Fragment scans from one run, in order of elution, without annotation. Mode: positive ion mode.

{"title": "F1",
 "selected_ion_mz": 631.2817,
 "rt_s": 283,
 "mz_array": [631.2844,347.1304,365.1341,180.1005,254.0694,240.0532,303.1681,329.1157,366.1445,377.1399,205.0379,509.2224,211.9288,339.2271],
 "intensity_array": [9999,3957,3488,1813,1813,1676,1637,1521,1384,1306,975,936,916,818]}

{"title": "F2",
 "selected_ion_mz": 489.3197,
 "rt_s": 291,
 "mz_array": [489.3181,445.3300,472.3163,428.3180,86.0983,187.0054,337.9001,471.3071,180.9267,449.1327,223.0447,196.9427,151.0760,279.2189],
 "intensity_array": [9999,1487,1266,1234,1202,1202,1171,1076,1012,1012,981,949,886,886]}

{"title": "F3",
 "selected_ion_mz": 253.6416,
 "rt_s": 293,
 "mz_array": [224.1232,233.1303,163.1141,236.2415,121.0934,132.0899,215.1174,147.1196,179.0879,74.9320,212.0247,233.0678,163.0901,211.1321],
 "intensity_array": [9999,6191,1349,1349,1111,1111,1084,1058,979,900,900,900,873,873]}

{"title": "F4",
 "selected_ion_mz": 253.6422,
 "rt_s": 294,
 "mz_array": [224.1239,233.1277,215.1197,236.2323,205.1178,187.1026,197.0666,159.0844,196.1103,224.2371,204.1146,131.0841,207.1610,214.1824],
 "intensity_array": [9999,3359,2483,998,918,688,648,634,634,580,553,499,499,499]}

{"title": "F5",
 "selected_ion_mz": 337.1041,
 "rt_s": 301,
 "mz_array": [337.1024,125.0943,313.0061,323.3472,332.2222,229.2220,316.1429,194.9493,303.1640,291.0175,273.0844,281.0601,314.9041,314.2188],
 "intensity_array": [9999,1133,983,932,932,881,806,781,781,756,731,705,705,680]}

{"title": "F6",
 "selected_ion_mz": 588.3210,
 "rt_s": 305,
 "mz_array": [343.1646,180.0998,344.1752,299.1374,303.1676,510.8945,211.1305,420.2372,86.1023,279.2707,403.0497,357.0839,122.0261,358.1584],
 "intensity_array": [9999,3071,1805,1266,1245,934,913,851,830,788,788,768,685,685]}

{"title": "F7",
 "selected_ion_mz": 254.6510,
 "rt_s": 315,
 "mz_array": [225.1305,234.1342,243.1435,95.0894,178.0942,197.0475,83.0879,149.1351,197.0988,109.1051,92.8671,207.1163,223.0776,145.1031],
 "intensity_array": [9999,5331,2445,2142,1896,1813,1456,1401,1291,1263,1208,1208,1208,1126]}

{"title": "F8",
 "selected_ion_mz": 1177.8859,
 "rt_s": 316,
 "mz_array": [357.2784,785.5939,358.2817,786.5989,375.2893,787.6013,339.2676,359.2856,376.2916,215.1781,767.5840],
 "intensity_array": [9999,4367,2617,2192,1250,644,576,371,322,219,213]}

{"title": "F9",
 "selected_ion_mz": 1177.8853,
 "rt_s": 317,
 "mz_array": [357.2776,785.5931,786.5978,358.2805,375.2883,787.5996,339.2671,376.2939,359.2831],
 "intensity_array": [9999,4802,2734,2656,1496,832,719,321,256]}

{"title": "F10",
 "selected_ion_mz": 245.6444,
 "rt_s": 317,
 "mz_array": [234.1396,225.1311,233.1265,119.0859,237.1414,159.0345,85.9563,170.0613,198.1472,215.1200,84.9612,229.0696,187.0957,224.1197],
 "intensity_array": [9999,9130,2800,2016,1540,1064,1036,1036,952,897,840,840,812,812]}

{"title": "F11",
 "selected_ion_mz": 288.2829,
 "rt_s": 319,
 "mz_array": [270.2777,271.2816,240.2694,269.2687,95.0910,241.2680,253.2657,251.2502,261.9115,81.0766,258.1469,284.1354,172.1296,252.2786],
 "intensity_array": [9999,4369,1865,1062,982,822,782,682,662,601,601,601,581,581]}

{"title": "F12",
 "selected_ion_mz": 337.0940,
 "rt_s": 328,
 "mz_array": [335.2231,177.0045,180.1026,231.9844,103.9793,233.1005,249.0627,322.2875,262.0547,275.1517,290.8643,289.2006,335.2997,136.9310],
 "intensity_array": [9999,8283,7997,7710,7428,7141,7141,7141,6854,6854,6854,6285,6285,5999]}

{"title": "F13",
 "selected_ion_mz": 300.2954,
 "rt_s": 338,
 "mz_array": [282.2777,283.2794,284.2956,252.2693,95.0881,264.2660,254.2834,265.2721,83.0859],
 "intensity_array": [9999,2145,1313,397,327,295,263,209,201]}

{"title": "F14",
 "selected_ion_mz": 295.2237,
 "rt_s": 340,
 "mz_array": [295.2227,255.2342,219.2075,171.1388,186.1642,283.1623,121.1052,137.1035,83.0525,266.9682,83.0890,250.9434,138.1334,157.0911],
 "intensity_array": [9999,1079,970,335,335,308,299,281,263,254,245,245,236,236]}

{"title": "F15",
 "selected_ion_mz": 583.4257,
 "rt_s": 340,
 "mz_array": [583.4263,329.1996,311.1898,347.2090,330.2020,293.1791,312.1920,348.2144,331.2061,315.1852,162.0561,311.1263,313.1994,334.2074],
 "intensity_array": [9999,7973,7885,6616,2374,2243,1439,1146,536,439,366,350,309,309]}

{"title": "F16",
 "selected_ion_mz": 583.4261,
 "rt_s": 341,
 "mz_array": [311.1902,583.4263,329.1984,347.2078,164.9208,208.0567,293.1754,140.0727,294.1754,334.2143,128.0591,423.8300,146.0527,338.1966],
 "intensity_array": [9999,8061,6039,2425,1725,1644,1401,1374,1348,1078,1024,1024,944,889]}

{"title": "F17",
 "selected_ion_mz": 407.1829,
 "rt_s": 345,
 "mz_array": [407.1851,85.0232,184.0704,275.9221,383.0118,221.1362,357.9995,373.1895,217.1157,403.0400,174.8763,224.8877,164.0533,303.1764],
 "intensity_array": [9999,1117,1059,941,882,853,823,823,794,794,765,765,706,706]}

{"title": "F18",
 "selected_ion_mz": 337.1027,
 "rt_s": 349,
 "mz_array": [337.1032,319.0035,127.0742,298.9702,335.3163,133.0595,136.0777,331.2044,149.1119,130.0752,131.9212,180.0933,321.2750,137.1056],
 "intensity_array": [9999,1047,739,637,637,616,595,595,554,534,534,534,534,513]}

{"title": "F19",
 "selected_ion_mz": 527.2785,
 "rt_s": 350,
 "mz_array": [142.9373,341.3033,160.9441,354.3052,106.0531,397.2509,508.2967,410.0315,511.2517,525.2929,89.0449,142.8905,144.9319,99.1214],
 "intensity_array": [9999,3772,1760,1760,1648,1089,1089,950,866,838,810,782,782,754]}

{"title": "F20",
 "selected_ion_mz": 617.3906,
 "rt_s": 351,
 "mz_array": [617.3904,393.9695,540.0101,413.9781,455.9895,246.9157,539.2682,277.0880,250.9083,287.9456,269.9333,415.9814,329.9634,267.9352],
 "intensity_array": [9999,5151,4025,3501,3274,2025,1999,1949,1775,1725,1675,1650,1575,1424]}

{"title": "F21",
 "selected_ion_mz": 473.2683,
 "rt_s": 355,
 "mz_array": [433.2368,313.2793,415.2390,467.2101,357.1885,261.0740,400.2436,418.5002,97.0689,137.1450,313.9344,118.0669,386.2549,354.6526],
 "intensity_array": [9999,1720,1684,1326,1183,1147,1147,1075,1039,1003,1003,932,932,896]}

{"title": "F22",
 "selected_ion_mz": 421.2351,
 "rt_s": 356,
 "mz_array": [421.2325,321.1459,146.9827,221.0526,203.0425,85.0326,162.0168,331.2144,135.1192,317.1814,323.1177,398.4825,419.1786,346.1401],
 "intensity_array": [9999,3659,2558,1651,1172,1012,853,817,693,657,622,568,568,550]}

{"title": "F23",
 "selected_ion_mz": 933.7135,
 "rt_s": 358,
 "mz_array": [635.4598,355.2174,337.2062,636.4634,356.2203,637.4667,373.2277,338.2120,261.0998,343.2249,319.1936,243.0910,357.2228,374.2277],
 "intensity_array": [9999,8627,4736,4248,1904,1059,1021,945,778,635,546,513,314,251]}

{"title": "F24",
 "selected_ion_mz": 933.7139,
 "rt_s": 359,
 "mz_array": [635.4603,355.2154,636.4683,337.2072,373.2272,356.2180,637.4518,319.1975,261.1045,338.2081,343.2101,243.0909,339.2171,359.2063],
 "intensity_array": [9999,9828,5947,5937,1711,1586,1144,810,766,649,649,612,604,558]}

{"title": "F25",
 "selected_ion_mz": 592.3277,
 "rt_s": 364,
 "mz_array": [301.1572,303.1730,180.1033,302.1602,343.1691,299.1403,466.2316,304.1741,273.1640,467.2438,589.3074,344.1694,254.1268,214.1208],
 "intensity_array": [9999,3488,3315,1644,1557,1391,1088,848,767,521,435,344,309,292]}

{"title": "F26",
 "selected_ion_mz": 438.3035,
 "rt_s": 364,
 "mz_array": [438.2974,266.2818,299.2596,267.2873,284.3005,436.2913,419.3857,84.0474,198.0561,418.3872,331.1036,300.2682,320.7458,286.2522],
 "intensity_array": [9999,3952,3632,1671,1565,1194,1114,1061,1008,981,875,849,849,796]}

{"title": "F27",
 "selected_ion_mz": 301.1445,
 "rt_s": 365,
 "mz_array": [301.1422,282.3293,84.9655,136.9261,143.0816,231.9342,228.9840,222.9414,289.0289,138.0998,83.0888,215.0174,238.1637,284.1852],
 "intensity_array": [9999,1257,1074,1074,1043,859,798,767,767,736,675,675,675,644]}

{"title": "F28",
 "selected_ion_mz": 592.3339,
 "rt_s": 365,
 "mz_array": [301.1562,180.1050,303.1716,299.1410,302.1635,343.1678,466.2366,592.3273,181.1080,242.1447,304.1743,464.2235,467.2487,301.1053],
 "intensity_array": [9999,4594,3073,1804,1442,1376,1277,1244,796,777,777,704,520,467]}

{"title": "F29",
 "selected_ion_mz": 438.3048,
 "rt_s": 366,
 "mz_array": [438.3021,266.2881,275.1554,293.1708,284.2976,420.2894,155.0147,417.1928,395.2641,257.1497,267.2879,285.3044,294.1720,275.0922],
 "intensity_array": [9999,5576,1907,1841,1444,1166,927,861,808,636,609,609,556,503]}

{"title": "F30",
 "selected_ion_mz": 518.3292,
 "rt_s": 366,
 "mz_array": [518.3322,275.1566,459.2567,104.1101,257.1447,515.3246,293.1685,184.0764,439.3163,516.3278,146.9832,457.3303,276.1575,313.2786],
 "intensity_array": [9999,8407,5537,5102,3535,2956,2695,2435,2159,2029,1971,1276,1218,1174]}

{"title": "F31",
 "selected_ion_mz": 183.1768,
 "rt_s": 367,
 "mz_array": [95.0887,85.1044,109.1060,83.0888,183.1766,159.9703,97.1028,160.9728,123.1219,158.9711,85.0713,79.0600,97.9928,143.9750],
 "intensity_array": [9999,8520,5000,3083,2475,2379,1286,1286,1189,1165,971,850,777,777]}

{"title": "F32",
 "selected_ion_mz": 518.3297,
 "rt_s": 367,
 "mz_array": [518.3311,459.2551,275.1571,515.3281,104.1089,516.3301,457.3303,460.2581,257.1463,313.2776,184.0759,146.9827,293.1645,439.3138],
 "intensity_array": [9999,5248,4926,2729,2383,1758,1601,1538,1457,1449,1196,942,879,739]}

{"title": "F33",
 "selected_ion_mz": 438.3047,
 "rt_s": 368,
 "mz_array": [438.3046,266.2885,275.1557,267.2881,284.2946,293.1721,420.2863,276.1578,155.0163,142.0282,257.1429,285.3033,299.2523,364.2742],
 "intensity_array": [9999,5278,5258,1448,978,907,815,663,652,622,601,561,530,530]}

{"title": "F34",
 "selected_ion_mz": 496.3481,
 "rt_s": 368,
 "mz_array": [496.3487,184.0756,104.1098,125.0028,185.0788,478.3388,86.0997,313.2795,479.3399,258.1119,105.1127],
 "intensity_array": [9999,5737,1782,570,431,367,300,272,200,147,118]}

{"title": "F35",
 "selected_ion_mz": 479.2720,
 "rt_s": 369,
 "mz_array": [339.2932,340.2939,462.3004,308.2961,177.1654,275.1579,433.2318,460.4346,309.3002,125.1284,184.0717,135.1184,476.2710,415.2593],
 "intensity_array": [9999,2710,2021,1466,766,575,555,508,479,469,460,450,441,402]}

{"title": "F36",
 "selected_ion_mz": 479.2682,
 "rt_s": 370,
 "mz_array": [339.2888,462.2973,340.2939,308.2955,419.2528,216.0665,476.3683,476.2860,201.1322,421.2629,184.0773,354.1996,439.3183,434.2660],
 "intensity_array": [9999,2629,2590,2390,1169,704,611,558,544,531,505,505,505,478]}

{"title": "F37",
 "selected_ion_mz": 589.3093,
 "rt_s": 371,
 "mz_array": [299.1389,301.1556,303.1687,180.1026,300.1424,343.1627,304.1716,302.1622,589.3036,464.2199,181.1048,344.1687,273.1541,297.1227],
 "intensity_array": [9999,5615,5244,4387,2534,2234,2176,1632,1180,1042,984,879,776,729]}

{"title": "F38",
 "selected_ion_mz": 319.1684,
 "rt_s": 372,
 "mz_array": [319.1671,172.9552,275.1545,213.1093,252.9009,240.0995,266.2530,200.0477,304.1072,303.2359,277.0287,210.9647,275.0635,282.2801],
 "intensity_array": [9999,1716,1667,1617,1569,1422,1373,1323,1323,1275,1128,1079,1079,1079]}

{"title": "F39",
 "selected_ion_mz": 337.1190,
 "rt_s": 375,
 "mz_array": [193.1218,184.0749,283.9036,174.9887,286.6829,319.3167,335.2906,229.1585,272.0872,278.8915,320.2536,137.0254,209.0487,284.9435],
 "intensity_array": [9999,8535,6830,6584,6584,6584,6344,5852,5852,5852,5852,5611,5611,5366]}

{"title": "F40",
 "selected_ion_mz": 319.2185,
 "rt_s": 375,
 "mz_array": [319.2225,283.1205,275.1478,179.0236,304.1721,317.2125,287.1976,238.1393,273.1347,175.0260,236.0203,282.9551,298.1615,279.9607],
 "intensity_array": [9999,1791,1452,1182,1182,1182,1149,1115,878,845,810,810,810,777]}

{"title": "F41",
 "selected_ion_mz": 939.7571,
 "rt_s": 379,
 "mz_array": [639.4895,357.2310,339.2203,640.4922,375.2420,345.2377,321.2097,358.2345,641.4927,340.2237,376.2456],
 "intensity_array": [9999,4753,4348,4021,2171,1238,1066,1008,870,867,463]}

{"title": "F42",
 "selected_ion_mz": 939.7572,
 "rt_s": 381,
 "mz_array": [639.4899,357.2310,339.2206,640.4929,375.2412,345.2370,321.2090,641.4940,358.2353,340.2233,376.2454],
 "intensity_array": [9999,4228,3916,3713,1938,1194,892,857,852,816,302]}

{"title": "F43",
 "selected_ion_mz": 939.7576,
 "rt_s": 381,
 "mz_array": [639.4892,640.4923,357.2311,339.2204,375.2419,345.2367,641.4958,321.2101,358.2352,340.2242,376.2438],
 "intensity_array": [9999,3911,3110,2927,1560,980,960,666,644,564,276]}

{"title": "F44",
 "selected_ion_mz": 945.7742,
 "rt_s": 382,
 "mz_array": [345.2371,346.2400,641.4961,645.5078,640.4928,646.5071,639.4865,357.2315,340.2232,339.2207,643.4843,358.2360,642.4998,376.2461],
 "intensity_array": [9999,2040,1636,1584,1377,1376,1041,1034,934,910,680,597,544,506]}

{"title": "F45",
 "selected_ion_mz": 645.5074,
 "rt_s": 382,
 "mz_array": [345.2385,346.2705,346.2406,347.2679,345.1896,347.2404,339.2213,340.2181,643.9996,642.4998,643.4837,361.2261,379.2304,497.9617],
 "intensity_array": [9999,5971,2185,948,716,514,439,439,422,416,335,283,272,254]}

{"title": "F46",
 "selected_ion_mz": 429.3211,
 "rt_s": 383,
 "mz_array": [429.3197,427.3602,85.0305,358.2370,426.3509,321.2104,427.3226,86.0326,340.2190,357.2328,175.0687,354.1989,286.7964,149.1313],
 "intensity_array": [9999,1882,1539,1446,1244,840,809,793,762,622,591,544,498,467]}

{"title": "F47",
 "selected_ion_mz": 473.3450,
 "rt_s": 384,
 "mz_array": [473.3441,117.0898,357.2300,339.2133,160.9852,379.2145,358.2498,211.2132,399.2511,460.4329,204.1546,251.0955,79.0565,369.1333],
 "intensity_array": [9999,1567,1516,801,697,697,627,592,592,592,575,575,558,558]}

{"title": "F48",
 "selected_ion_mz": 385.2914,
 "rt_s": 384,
 "mz_array": [385.2913,339.2211,357.2342,189.1638,321.2115,202.0823,373.2445,365.2832,225.1712,236.1545,82.9487,331.2180,358.2270,375.2455],
 "intensity_array": [9999,2915,2069,1629,1411,1379,1222,972,940,940,909,909,909,815]}

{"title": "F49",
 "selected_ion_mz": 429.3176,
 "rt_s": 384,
 "mz_array": [429.3224,427.3615,339.2289,426.3624,358.2457,85.0281,159.0780,144.1048,357.2403,367.2990,412.2502,133.0878,326.2762,373.1562],
 "intensity_array": [9999,3952,1754,1754,1492,1152,1152,1099,1099,969,812,785,707,707]}

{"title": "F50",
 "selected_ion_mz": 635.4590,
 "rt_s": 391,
 "mz_array": [373.2254,355.2159,635.4550,321.2378,374.2273,322.2444,356.2193,266.0545,316.1440,334.2669,364.1748,219.8298,227.1272,362.2771],
 "intensity_array": [9999,9301,5253,4904,2881,1804,1804,1076,1076,1076,1044,981,981,981]}

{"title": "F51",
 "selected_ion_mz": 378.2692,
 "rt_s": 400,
 "mz_array": [378.2714,359.3447,149.1070,85.1074,360.3387,326.9112,127.1464,150.1068,164.1347,148.0883,181.0608,184.0661,337.2196,161.0032],
 "intensity_array": [9999,9041,4930,3014,2465,2397,2328,2192,2192,1918,1918,1781,1644,1575]}

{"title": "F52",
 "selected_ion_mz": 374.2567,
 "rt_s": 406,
 "mz_array": [337.2105,374.2540,359.3382,107.0746,319.1936,372.3041,149.1121,264.2450,331.9558,207.1329,370.8898,83.0888,115.9569,145.0981],
 "intensity_array": [9999,9506,8525,7870,7377,6230,5903,5903,5576,5244,5244,5082,4589,4426]}

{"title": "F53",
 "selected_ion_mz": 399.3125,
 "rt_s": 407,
 "mz_array": [399.3069,85.0289,287.1438,354.9683,203.1877,285.1568,165.1627,235.9481,365.0917,189.1666,341.2739,391.7276,310.0499,119.0862],
 "intensity_array": [9999,872,872,556,541,541,466,406,406,391,391,391,376,346]}

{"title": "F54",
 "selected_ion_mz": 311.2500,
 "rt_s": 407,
 "mz_array": [289.1230,156.1305,303.1721,95.0875,137.0925,98.9900,299.0622,258.9650,249.0986,309.1575,309.3150,239.1394,253.0923,124.1219],
 "intensity_array": [9999,9374,9059,8749,8749,7809,7499,7184,6874,6559,6559,6249,6249,5624]}

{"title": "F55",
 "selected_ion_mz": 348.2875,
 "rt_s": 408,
 "mz_array": [348.2840,303.1843,285.1711,191.0872,243.2155,304.1924,345.1350,312.2750,181.0929,130.0892,256.1729,328.2514,321.1875,306.9318],
 "intensity_array": [9999,1554,989,579,537,494,452,438,395,381,381,381,353,339]}

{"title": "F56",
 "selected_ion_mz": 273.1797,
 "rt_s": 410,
 "mz_array": [273.1797,230.2190,256.1621,188.0836,217.1225,88.0788,136.9921,130.9987,213.2154,85.0305,112.1241,231.2162],
 "intensity_array": [9999,646,317,294,294,270,270,258,247,235,211,188]}

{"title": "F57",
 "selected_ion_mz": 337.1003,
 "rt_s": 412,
 "mz_array": [107.0840,178.0342,111.1189,101.0615,294.1091,294.9796,172.0143,327.9622,335.2549,255.0677,95.0853,306.8929,321.3089,277.1185],
 "intensity_array": [9999,5567,4810,3923,3795,3415,3291,3038,2911,2531,2405,2405,2151,2025]}

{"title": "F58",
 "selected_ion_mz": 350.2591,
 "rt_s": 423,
 "mz_array": [350.2639,331.2234,130.8661,149.0137,313.2098,322.7528,313.2747,348.2879,329.2516,85.1027,248.1663,81.0676,82.9495,328.1626],
 "intensity_array": [9999,8842,6957,6230,5942,5361,5219,4782,4348,4204,4057,3913,3623,3623]}

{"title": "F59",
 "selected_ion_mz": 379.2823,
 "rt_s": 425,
 "mz_array": [379.2792,377.2617,377.3465,376.7747,195.1081,225.1136,333.1613,359.1986,362.2097,145.0126,189.0052,199.0238,228.9731,109.1054],
 "intensity_array": [9999,2439,1544,975,894,786,759,759,759,732,732,677,651,623]}

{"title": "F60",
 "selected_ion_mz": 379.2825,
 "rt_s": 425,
 "mz_array": [379.2794,377.2610,184.0717,377.3539,338.7090,319.1961,168.0717,343.2006,343.1685,377.1700,80.9551,348.2716,376.1272,82.0765],
 "intensity_array": [9999,2442,1014,994,745,704,683,683,621,600,518,518,518,497]}

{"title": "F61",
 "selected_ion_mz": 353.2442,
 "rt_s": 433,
 "mz_array": [353.2445,75.0295,184.0756,331.3113,287.2386,197.1554,305.0318,233.0828,116.0745,153.0995,351.3143,77.0091,288.1353,191.1444],
 "intensity_array": [9999,1305,1211,1180,1025,962,962,870,839,807,807,776,776,745]}

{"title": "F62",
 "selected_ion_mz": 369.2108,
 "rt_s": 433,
 "mz_array": [369.2118,104.0769,185.0920,263.1770,310.3013,91.0575,326.9030,367.2169,238.0889,326.1359,85.0781,211.1318,297.1295,203.1810],
 "intensity_array": [9999,2282,2228,1957,1739,1685,1631,1631,1522,1522,1467,1359,1359,1304]}

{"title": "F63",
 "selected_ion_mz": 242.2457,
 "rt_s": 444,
 "mz_array": [242.2442,149.0072,85.1035,198.1338,111.1151,207.1352,83.0870,84.0852,181.0837],
 "intensity_array": [9999,844,750,750,719,688,625,594,500]}

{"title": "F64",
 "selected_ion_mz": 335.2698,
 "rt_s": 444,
 "mz_array": [335.2729,93.0570,205.1459,185.1259,224.1517,223.1547,149.0081,212.1697,236.2024,255.2020,279.2770,170.1589,121.1060,204.1344],
 "intensity_array": [9999,5502,5351,2070,1919,1817,1616,1515,1465,1465,1465,1413,1363,1363]}

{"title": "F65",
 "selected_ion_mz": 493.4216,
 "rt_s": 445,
 "mz_array": [336.2819,205.1423,336.7835,335.2734,335.7758,112.9947,491.3208,334.2635,339.2944,337.2831,187.1359,186.1326,90.9786,334.7526],
 "intensity_array": [9999,2636,2278,2254,2134,1583,1511,1439,1390,1079,1055,911,767,767]}

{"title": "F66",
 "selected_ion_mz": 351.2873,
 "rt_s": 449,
 "mz_array": [351.2865,331.2185,246.9961,349.1886,309.2849,230.1401,307.8682,306.2537,116.9812,114.0000,126.9825,239.1781,163.0343,163.1147],
 "intensity_array": [9999,318,162,147,142,132,127,122,117,113,113,113,103,103]}

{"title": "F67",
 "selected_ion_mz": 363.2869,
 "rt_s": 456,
 "mz_array": [363.2910,357.2327,358.2249,179.0483,158.9669,241.0321,107.0454,138.0555,234.0713,292.0461,282.9500,151.9202,168.0417,361.3505],
 "intensity_array": [9999,1802,1056,1025,807,807,745,745,745,745,714,621,621,590]}

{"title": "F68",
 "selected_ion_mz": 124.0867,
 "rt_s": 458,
 "mz_array": [124.0885,115.9626],
 "intensity_array": [9999,731]}

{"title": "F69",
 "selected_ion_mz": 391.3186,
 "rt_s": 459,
 "mz_array": [391.3196,389.3055,111.1193,305.2412,352.1999,374.8252,282.0754,311.3181,331.2086,278.0452,389.3703,305.9265,80.9568,179.0078],
 "intensity_array": [9999,4721,703,506,481,456,431,419,395,382,333,296,284,271]}

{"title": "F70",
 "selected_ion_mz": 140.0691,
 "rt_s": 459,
 "mz_array": [140.0680,96.0818,116.9634,115.9668],
 "intensity_array": [9999,1061,467,215]}

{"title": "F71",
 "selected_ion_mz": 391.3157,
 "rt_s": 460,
 "mz_array": [391.3158,389.3054,107.9944,250.8986,267.2665,251.9047,389.1519,352.9994,251.1430,253.0846,125.0799,389.2361],
 "intensity_array": [9999,1448,1283,987,888,789,789,724,658,658,559,559]}

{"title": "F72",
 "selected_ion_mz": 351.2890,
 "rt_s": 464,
 "mz_array": [351.2878,107.0838,184.0741,333.2742,199.1513,177.1637,167.1421,193.1583,331.2975,165.1291,349.3178,83.0501,330.8718,131.0789],
 "intensity_array": [9999,817,724,693,647,539,524,462,462,370,370,354,339,323]}

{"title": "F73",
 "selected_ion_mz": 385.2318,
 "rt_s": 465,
 "mz_array": [385.2354,383.3382,184.8850,338.3458,81.0736,383.2040,193.9069,293.2757,97.0996,238.1468,85.0289,127.1120,162.1315,339.3032],
 "intensity_array": [9999,1156,854,854,804,804,754,704,678,653,628,628,628,628]}

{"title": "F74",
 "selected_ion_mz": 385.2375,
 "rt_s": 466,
 "mz_array": [385.2381,118.0896,200.9149,95.0879,155.0122,120.0599,311.1439,201.0775,366.2380,105.0733,137.0978,85.0322,161.1399,344.1278],
 "intensity_array": [9999,1345,994,936,936,906,906,848,848,760,760,731,702,702]}

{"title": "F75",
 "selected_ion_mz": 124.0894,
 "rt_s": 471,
 "mz_array": [124.0875,83.0615],
 "intensity_array": [9999,820]}

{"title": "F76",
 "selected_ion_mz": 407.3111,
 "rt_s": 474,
 "mz_array": [407.3111,184.0724,265.2731,361.3477,171.0653,237.0164,348.1041,80.9501,141.1630,211.0117,212.0815,262.2550,155.0079,182.0732],
 "intensity_array": [9999,1077,936,515,468,437,437,390,390,390,390,374,343,343]}

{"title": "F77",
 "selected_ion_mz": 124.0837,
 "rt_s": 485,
 "mz_array": [124.0870,83.0638,116.9689],
 "intensity_array": [9999,270,151]}

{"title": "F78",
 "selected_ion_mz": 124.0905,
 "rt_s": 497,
 "mz_array": [124.0872,116.9730,115.9600,96.0612,83.0630],
 "intensity_array": [9999,494,435,242,232]}

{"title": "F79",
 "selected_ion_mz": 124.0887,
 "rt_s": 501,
 "mz_array": [124.0869,83.0622,119.9627,102.9571],
 "intensity_array": [9999,474,303,227]}

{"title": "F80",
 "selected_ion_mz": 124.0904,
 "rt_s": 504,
 "mz_array": [124.0872,115.9657],
 "intensity_array": [9999,192]}

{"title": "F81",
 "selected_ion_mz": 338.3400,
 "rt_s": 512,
 "mz_array": [338.3405,109.0754,107.0873,158.9900,134.9924,176.9798,268.9922,169.0283,82.9461,80.9494,322.3210,281.2423],
 "intensity_array": [9999,2702,2613,2613,2163,2163,2163,1892,1802,1712,1712,1532]}

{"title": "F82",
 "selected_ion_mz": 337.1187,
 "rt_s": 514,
 "mz_array": [308.9052,107.0852,134.0799,93.0721,185.8899,331.8631,198.1812,335.1805,140.0644,141.1658],
 "intensity_array": [9999,7895,5791,5527,5527,5527,5263,5263,4739,4739]}

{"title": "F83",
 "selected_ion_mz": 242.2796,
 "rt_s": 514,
 "mz_array": [242.2828,85.1021,158.9679,200.0937,119.0745,135.9928],
 "intensity_array": [9999,1599,1567,721,659,533]}

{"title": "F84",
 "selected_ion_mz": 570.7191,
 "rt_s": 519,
 "mz_array": [570.7150,568.5621,336.9218,200.9481,185.8906,186.1184,300.2831,532.1740,210.9994,276.9438,428.3463,553.5381,80.9486,270.2766],
 "intensity_array": [9999,4187,1213,1121,892,870,870,801,778,709,709,663,641,641]}

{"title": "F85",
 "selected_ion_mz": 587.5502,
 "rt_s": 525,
 "mz_array": [587.5571,343.1644,293.2834,248.8612,274.1694,447.3866,451.8627,299.1330,344.1781,254.0580,179.1056,584.4705,352.7735,248.8297],
 "intensity_array": [9999,1371,1308,1277,1152,1028,1028,997,997,934,872,872,810,779]}

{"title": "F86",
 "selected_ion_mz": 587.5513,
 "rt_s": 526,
 "mz_array": [587.5559,264.2643,585.4731,184.8899,299.1340,474.7309,81.0371,204.0847,267.1797,395.7504,188.9345,190.9031,284.8033,344.1765],
 "intensity_array": [9999,1743,1437,1284,1284,1284,1254,1254,1162,1131,1070,1070,1040,1040]}

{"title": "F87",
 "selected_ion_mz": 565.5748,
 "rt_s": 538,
 "mz_array": [565.5667,310.3081,282.2783,309.3263,311.3136,158.9634,299.3047,327.3357,226.9513,281.2951,283.2831,300.3078,284.8127,548.5742],
 "intensity_array": [9999,6684,5488,2439,1946,1565,1383,1246,1200,1018,707,615,593,517]}

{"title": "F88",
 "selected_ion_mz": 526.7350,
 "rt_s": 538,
 "mz_array": [190.8982,158.9624,184.8845,208.9166,303.8240,523.5949,90.9814,195.1779,208.8951,97.1002,508.2886,524.8448,284.8070,312.2480],
 "intensity_array": [9999,2430,1963,1371,1246,1090,1028,903,841,810,810,810,779,779]}

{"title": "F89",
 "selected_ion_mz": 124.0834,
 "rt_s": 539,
 "mz_array": [124.0870,83.0629,115.9658],
 "intensity_array": [9999,152,52]}

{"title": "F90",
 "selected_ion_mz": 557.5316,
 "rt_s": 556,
 "mz_array": [333.2807,311.2961,226.9472,557.5272,538.5312,284.8148,80.9507,284.2913,352.8978,158.9648,420.7834,281.3024,538.5037,177.1092],
 "intensity_array": [9999,6632,6432,6135,5543,5444,5343,5245,4551,4453,4355,4155,3959,3463]}

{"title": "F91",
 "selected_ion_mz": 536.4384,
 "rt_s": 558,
 "mz_array": [536.4374,311.2943,444.3752,445.3819,184.8897,181.1012,282.2777,236.2338,133.1002,265.2487,519.5002,207.1153,197.1306,185.1294],
 "intensity_array": [9999,6059,4597,2103,1835,1732,1691,1649,1608,1546,1422,1319,1299,1278]}

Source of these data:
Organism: Homo sapiens
MS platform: impact
Sample: clinical group: healthy; extract: ethanol-water (9:1); time: day 6; material: feces; method: C18 reverse phase, ESI positive, Maxis Impact HD
Dataset: Malawi Legume Study
Tags: Stool, metabolomics
